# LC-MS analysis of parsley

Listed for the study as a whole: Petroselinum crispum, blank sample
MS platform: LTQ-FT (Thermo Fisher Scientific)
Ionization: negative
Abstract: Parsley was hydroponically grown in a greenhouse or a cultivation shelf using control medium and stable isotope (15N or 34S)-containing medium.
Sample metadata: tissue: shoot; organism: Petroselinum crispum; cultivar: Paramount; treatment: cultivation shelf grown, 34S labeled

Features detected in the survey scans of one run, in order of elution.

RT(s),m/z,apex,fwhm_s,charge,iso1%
1566,591.214,2.8e4,9,1,19
1568,538.108,3.9e4,11,1,18
1570,421.135,6.2e4,16,1,19
1572,387.114,3.4e4,11,1,12
1575,409.171,8.5e4,18,1,19
1579,659.277,2.3e4,20,1,32
1581,441.161,4.8e4,25,1,15
1581,591.214,3.4e4,11,1,21
1581,517.214,2.5e4,13,1,14
1588,253.093,4.7e4,16,1,13
1590,309.119,5.4e4,18,1,11
1590,268.112,2.8e4,34,-,-
1595,239.040,7.6e4,16,1,8
1599,562.119,5.9e4,18,1,20
1602,350.071,4.1e4,16,1,14
1604,369.066,2.2e4,18,1,13
1606,507.172,2.8e4,11,1,22
1608,553.177,4.6e4,14,1,20
1608,311.135,4.6e4,23,1,13
1613,421.135,4.2e4,23,1,16
1615,535.166,5.7e4,21,1,23
1618,461.130,5.5e4,17,1,20
1620,441.161,7.6e4,19,1,17
1620,327.129,5.2e4,12,1,11
1622,602.125,3.4e4,14,1,20
1622,562.119,3.3e4,16,1,22
1627,641.147,2.5e4,14,1,22
1629,239.040,2.3e4,16,-,-
1632,267.109,1.1e5,29,-,-
1632,695.187,4.7e4,12,1,20
1634,911.288,9.9e4,16,1,35
1634,457.156,6.8e4,24,1,17
1634,253.093,5.6e4,51,-,-
1634,493.156,4.2e4,21,1,22
1634,447.151,4.0e4,19,1,21
1634,903.299,2.7e4,16,1,44
1634,589.162,2.6e4,21,1,23
1636,311.135,2.6e4,16,1,18
1636,625.152,2.4e4,17,1,25
1639,749.235,1.1e5,14,1,29
